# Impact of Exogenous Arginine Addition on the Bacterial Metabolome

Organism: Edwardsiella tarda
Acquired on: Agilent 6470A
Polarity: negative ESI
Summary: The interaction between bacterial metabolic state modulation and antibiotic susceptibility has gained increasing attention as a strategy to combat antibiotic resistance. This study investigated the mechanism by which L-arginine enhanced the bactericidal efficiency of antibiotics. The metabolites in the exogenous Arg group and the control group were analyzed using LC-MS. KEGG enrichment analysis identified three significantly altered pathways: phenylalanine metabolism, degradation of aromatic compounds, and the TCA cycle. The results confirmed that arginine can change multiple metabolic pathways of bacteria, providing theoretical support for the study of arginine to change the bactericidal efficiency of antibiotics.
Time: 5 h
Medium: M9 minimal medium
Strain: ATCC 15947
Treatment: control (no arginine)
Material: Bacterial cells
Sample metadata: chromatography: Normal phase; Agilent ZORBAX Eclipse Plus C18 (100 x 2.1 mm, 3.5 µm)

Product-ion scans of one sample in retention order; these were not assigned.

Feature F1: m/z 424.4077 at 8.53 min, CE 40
m/z: 78.958 140.011 196.037 227.201 228.205
rel. int.: 13 4 8 100 4

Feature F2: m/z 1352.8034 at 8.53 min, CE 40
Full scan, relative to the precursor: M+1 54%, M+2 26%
m/z: 218.842 253.217 254.220 450.262 451.265
rel. int.: 10 100 4 74 3

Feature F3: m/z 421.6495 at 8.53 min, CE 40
m/z: 78.958 96.968 110.984 152.995 167.011 225.185 253.217 254.221
rel. int.: 39 10 4 49 5 12 100 11

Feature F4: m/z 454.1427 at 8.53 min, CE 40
m/z: 78.958 152.995 227.202
rel. int.: 6 12 100

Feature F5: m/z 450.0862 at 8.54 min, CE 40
m/z: 78.958 253.217 254.220
rel. int.: 4 100 4

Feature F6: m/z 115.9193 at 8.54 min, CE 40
m/z: 99.925 100.925 115.920
rel. int.: 30 2 100

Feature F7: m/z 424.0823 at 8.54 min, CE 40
m/z: 78.958 140.011 196.037 227.201
rel. int.: 11 4 9 100

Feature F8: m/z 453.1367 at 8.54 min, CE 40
m/z: 78.958 112.984 180.972 228.204 248.960 253.217 254.220 255.223 256.226
rel. int.: 10 15 4 7 6 37 100 62 59

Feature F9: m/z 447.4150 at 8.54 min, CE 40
m/z: 52.017 78.958 146.960 151.075 174.955 179.071 218.777 218.801 218.821 218.841 242.182 242.944 318.149
rel. int.: 10 15 55 17 100 33 20 31 39 21 11 35 11

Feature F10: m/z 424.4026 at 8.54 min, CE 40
m/z: 78.958 140.011 196.037 227.201 228.204
rel. int.: 12 4 8 100 4

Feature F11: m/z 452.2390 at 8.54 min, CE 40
m/z: 78.958 227.201 253.217 254.220 255.223
rel. int.: 6 6 62 64 100

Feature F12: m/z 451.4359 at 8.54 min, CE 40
m/z: 78.958 253.217 254.221 255.223
rel. int.: 4 36 100 4

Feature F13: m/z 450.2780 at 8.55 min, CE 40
m/z: 78.958 253.217 254.220
rel. int.: 4 100 5

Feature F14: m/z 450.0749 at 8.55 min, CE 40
m/z: 78.958 253.217
rel. int.: 4 100

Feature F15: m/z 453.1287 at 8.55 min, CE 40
m/z: 78.958 112.984 152.995 180.972 219.227 219.254 227.201 228.204 248.960 253.217 254.220 255.223 256.226
rel. int.: 12 26 3 6 5 3 4 7 9 41 100 72 61

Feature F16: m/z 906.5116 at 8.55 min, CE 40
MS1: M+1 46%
m/z: 67.028 78.958 87.034 97.978 152.995 178.783 227.201 455.240 455.304
rel. int.: 5 7 4 4 17 4 100 85 7

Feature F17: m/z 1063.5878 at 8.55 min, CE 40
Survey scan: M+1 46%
m/z: 78.958 96.949 116.927 140.010 152.994 196.037 224.835 253.217 254.221 322.115 412.449 450.258 606.343 612.314 613.320
rel. int.: 24 3 5 3 11 15 7 100 8 4 4 25 4 82 9

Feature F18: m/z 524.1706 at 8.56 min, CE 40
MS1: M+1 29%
m/z: 78.958 96.968 99.925 114.948 115.920 141.959 152.995 178.883 179.891 180.900 196.894 217.816 217.842 227.201 228.204 253.217 381.205 456.244 488.154 492.275 506.164 524.171
rel. int.: 100 6 11 9 11 13 68 14 16 7 25 14 25 97 25 44 6 24 11 17 9 69

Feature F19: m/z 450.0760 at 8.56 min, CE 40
m/z: 78.958 253.217
rel. int.: 4 100

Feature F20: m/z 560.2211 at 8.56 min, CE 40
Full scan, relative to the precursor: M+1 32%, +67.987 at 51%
m/z: 78.958 112.984 140.011 152.995 196.037 227.201 228.206 424.246 492.232
rel. int.: 16 4 4 6 12 100 4 53 17

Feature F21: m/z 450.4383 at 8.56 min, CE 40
m/z: 78.958 253.217 254.220
rel. int.: 4 100 10

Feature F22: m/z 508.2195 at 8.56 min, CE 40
m/z: 78.958 96.968 152.995 171.005 196.037 218.844 227.201 253.217 254.220 407.221 450.262
rel. int.: 55 6 100 5 6 18 6 94 5 24 27

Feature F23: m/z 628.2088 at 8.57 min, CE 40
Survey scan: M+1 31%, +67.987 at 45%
m/z: 78.958 112.984 142.030 152.995 196.037 227.201 228.205 253.214 424.247 425.254 492.233 590.556
rel. int.: 17 11 3 8 13 100 5 4 52 4 21 4

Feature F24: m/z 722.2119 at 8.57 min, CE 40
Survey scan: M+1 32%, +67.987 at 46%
m/z: 78.958 112.984 180.973 253.217 450.263 518.250
rel. int.: 6 27 3 100 32 34

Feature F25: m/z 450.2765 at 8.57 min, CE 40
m/z: 78.958 253.217 254.220
rel. int.: 4 100 5

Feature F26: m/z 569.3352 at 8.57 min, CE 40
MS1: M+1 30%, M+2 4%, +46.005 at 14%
m/z: 78.958 152.995 253.217 569.339
rel. int.: 7 8 100 19

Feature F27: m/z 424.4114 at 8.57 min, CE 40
m/z: 78.958 140.011 196.037 227.201 228.205
rel. int.: 12 4 8 100 5

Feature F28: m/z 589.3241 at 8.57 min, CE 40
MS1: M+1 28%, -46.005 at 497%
m/z: 78.958 112.984 116.927 145.831 152.995 180.972 216.759 217.761 217.796 217.838 217.873 224.844 224.866 227.201 248.960 249.963 253.218 316.947 384.936 543.322
rel. int.: 13 100 19 4 14 12 4 5 22 6 4 7 5 34 37 4 13 30 5 19

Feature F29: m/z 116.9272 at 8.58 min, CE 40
m/z: 99.925 100.925 116.928
rel. int.: 19 4 100

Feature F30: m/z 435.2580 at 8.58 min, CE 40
m/z: 59.013 71.013 78.958 110.984 167.010 227.201 241.217 267.233 268.235 269.213 435.252
rel. int.: 3 3 6 5 6 19 21 100 4 6 24

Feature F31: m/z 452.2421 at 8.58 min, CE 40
m/z: 78.958 112.984 152.995 227.201 253.217 254.220 255.223
rel. int.: 8 7 3 26 59 59 100

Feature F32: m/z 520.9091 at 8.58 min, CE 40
m/z: 78.958 89.087 112.984 140.010 152.995 180.972 216.050 227.201 228.203 248.960 253.217 254.221 255.223 316.947 414.162 451.266 452.268 453.274
rel. int.: 33 3 100 4 58 14 3 17 5 44 86 46 57 11 3 5 46 6

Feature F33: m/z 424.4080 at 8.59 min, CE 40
m/z: 78.958 140.011 196.037 227.201 228.205
rel. int.: 12 4 8 100 5

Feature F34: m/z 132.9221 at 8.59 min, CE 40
m/z: 100.932 115.919 116.919 117.917 132.922
rel. int.: 6 100 11 6 10

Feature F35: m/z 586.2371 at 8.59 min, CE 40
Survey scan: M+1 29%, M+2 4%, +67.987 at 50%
m/z: 78.958 196.038 227.201 253.217 254.221 450.262 518.247
rel. int.: 9 4 5 100 4 48 15

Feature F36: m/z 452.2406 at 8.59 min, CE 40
m/z: 78.958 112.984 140.011 152.995 227.201 248.960 253.217 254.220 255.223
rel. int.: 12 11 4 5 47 3 65 60 100

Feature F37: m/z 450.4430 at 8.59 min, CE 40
m/z: 78.958 253.217 254.220
rel. int.: 4 100 6

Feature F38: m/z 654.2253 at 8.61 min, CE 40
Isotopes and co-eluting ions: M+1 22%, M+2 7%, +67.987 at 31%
m/z: 78.958 112.984 196.038 253.217 254.222 450.263 450.331 518.250
rel. int.: 9 13 4 100 5 47 4 17

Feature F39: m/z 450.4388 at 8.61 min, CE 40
m/z: 78.958 253.217 254.221
rel. int.: 6 100 7

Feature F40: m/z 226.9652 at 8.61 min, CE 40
m/z: 52.958 70.998 86.993 92.994 102.987 114.987 130.982 142.992 158.977 159.007 159.979 162.998 178.992 206.986 218.178
rel. int.: 4 8 13 5 19 21 89 12 100 6 7 12 5 6 47

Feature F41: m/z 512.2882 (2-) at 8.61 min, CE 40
m/z: 78.958 129.463 134.077 135.522 152.995 162.999 166.445 168.271 196.036 211.085 211.858 217.987 218.014 253.218 267.233 268.237 293.878 512.286 523.169 593.629 757.349
rel. int.: 31 4 4 4 48 3 4 3 4 4 4 10 35 5 100 8 4 56 4 4 11

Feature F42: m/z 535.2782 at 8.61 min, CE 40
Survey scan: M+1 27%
m/z: 61.987 78.958 152.995 170.209 196.038 217.901 217.928 227.201 253.217 254.222 307.072 342.974 450.259 535.285
rel. int.: 17 45 100 4 4 23 25 92 34 4 22 4 6 44

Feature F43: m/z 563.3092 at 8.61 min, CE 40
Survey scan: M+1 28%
m/z: 78.958 112.984 129.949 152.995 189.872 217.866 217.909 217.952 217.982 224.844 227.201 253.217 290.947 307.999 314.984 430.224 546.290 563.310
rel. int.: 61 13 5 100 6 7 22 6 7 8 8 90 8 20 7 5 6 79

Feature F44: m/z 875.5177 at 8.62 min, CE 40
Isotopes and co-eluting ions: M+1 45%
m/z: 78.958 105.937 129.015 140.010 196.037 212.201 227.201 253.216 424.247 450.263
rel. int.: 27 8 7 13 9 8 83 100 66 71

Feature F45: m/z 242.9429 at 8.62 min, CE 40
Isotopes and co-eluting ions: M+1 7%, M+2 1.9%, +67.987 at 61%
m/z: 118.965 146.960 174.955
rel. int.: 18 87 100

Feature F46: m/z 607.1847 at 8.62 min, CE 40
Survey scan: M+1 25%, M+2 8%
m/z: 78.958 121.831 152.904 152.995 194.915 208.930 227.200 233.962 242.935 249.958 277.991 307.999 326.010 351.988 491.207 533.321 539.162
rel. int.: 100 6 9 33 14 15 6 22 7 6 6 78 16 53 5 5 9

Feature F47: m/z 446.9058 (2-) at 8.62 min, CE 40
m/z: 62.545 70.742 141.809 146.959 174.955 218.479 242.943 303.453 310.930 311.168 504.600 583.966 630.658
rel. int.: 5 5 5 36 100 54 49 6 10 23 6 5 6

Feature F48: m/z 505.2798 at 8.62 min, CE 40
m/z: 73.097 77.104 78.958 93.026 93.938 96.921 152.995 164.926 227.201 253.216 267.232 298.298 326.221
rel. int.: 15 15 65 14 14 15 89 17 100 90 87 16 15

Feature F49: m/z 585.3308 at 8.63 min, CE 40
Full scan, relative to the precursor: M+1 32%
m/z: 78.958 152.995 196.037 217.901 253.217 254.221 450.263 518.246 585.332
rel. int.: 13 11 3 16 100 4 21 7 23

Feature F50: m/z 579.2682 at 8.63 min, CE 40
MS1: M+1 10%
m/z: 78.958 96.968 102.956 112.984 152.995 227.201 253.217 298.001 306.919 381.204 407.222
rel. int.: 58 6 6 3 100 4 7 3 5 38 4

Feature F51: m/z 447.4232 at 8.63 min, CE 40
m/z: 146.960 174.955 183.011 217.836 242.943 262.995 283.000 311.167 357.157 386.999
rel. int.: 52 100 7 64 48 6 5 35 5 6

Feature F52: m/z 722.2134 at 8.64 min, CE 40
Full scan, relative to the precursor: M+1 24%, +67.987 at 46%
m/z: 78.958 112.984 135.986 152.995 180.972 196.037 218.153 218.179 220.850 253.217 321.204 450.262 480.768 518.250 521.570
rel. int.: 16 36 3 4 4 12 29 9 3 100 4 44 4 45 4

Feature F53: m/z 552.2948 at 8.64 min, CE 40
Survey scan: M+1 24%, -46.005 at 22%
m/z: 78.958 152.995 153.999 178.883 217.897 217.941 217.978 218.057 224.844 224.865 227.201 253.217 254.220 368.884 552.296
rel. int.: 94 61 9 8 7 23 24 8 10 10 80 100 13 10 53

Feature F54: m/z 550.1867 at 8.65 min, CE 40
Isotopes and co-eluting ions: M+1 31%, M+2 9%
m/z: 78.958 99.925 114.948 115.919 141.959 152.995 178.884 179.891 180.898 181.906 194.021 196.894 205.929 217.836 217.863 235.917 253.217 407.217 490.141 514.166 532.175 550.186
rel. int.: 100 11 7 14 12 63 15 19 8 4 4 34 5 12 14 7 33 8 6 13 8 69

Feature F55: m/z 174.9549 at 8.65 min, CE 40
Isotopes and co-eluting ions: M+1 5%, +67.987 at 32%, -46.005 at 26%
m/z: 118.965 146.960 160.976 174.955
rel. int.: 35 100 5 15

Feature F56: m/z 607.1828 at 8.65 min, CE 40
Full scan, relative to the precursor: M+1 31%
m/z: 78.958 152.995 194.914 200.114 208.931 220.991 227.203 233.962 249.955 253.218 288.732 307.999 316.233 326.008 351.988 443.970
rel. int.: 100 39 7 6 16 35 6 28 6 9 6 72 7 16 40 7

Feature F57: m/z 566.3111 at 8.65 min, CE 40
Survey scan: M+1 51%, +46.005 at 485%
m/z: 61.987 78.958 152.995 196.037 218.865 227.201 228.203 253.217 254.221 341.201 450.264 504.305 566.308
rel. int.: 5 46 56 8 59 8 6 100 13 7 26 7 49

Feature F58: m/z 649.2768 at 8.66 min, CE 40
m/z: 65.947 78.958 96.968 152.995 171.005 217.761 289.922 365.139 535.208 649.272
rel. int.: 7 100 9 62 33 57 7 7 8 30

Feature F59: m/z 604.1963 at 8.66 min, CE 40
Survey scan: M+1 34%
m/z: 63.909 78.958 100.932 115.919 130.943 140.011 152.995 241.961 253.217 399.175 407.222
rel. int.: 4 24 33 100 85 6 27 5 7 4 4

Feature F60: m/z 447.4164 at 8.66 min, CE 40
m/z: 78.958 146.960 174.955 242.943 256.875 259.212 295.082 311.169 324.849
rel. int.: 10 60 100 50 8 9 8 33 9

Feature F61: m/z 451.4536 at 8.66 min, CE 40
m/z: 78.958 140.011 196.037 253.217 254.221 255.223
rel. int.: 17 6 8 34 100 4

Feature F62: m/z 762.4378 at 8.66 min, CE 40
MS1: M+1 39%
m/z: 63.887 169.070 183.011 311.168 311.207 476.783 614.109 686.691 723.733
rel. int.: 5 4 23 100 8 5 5 5 5

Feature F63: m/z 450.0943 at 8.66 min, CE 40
m/z: 78.958 140.011 196.037 253.217
rel. int.: 15 4 8 100
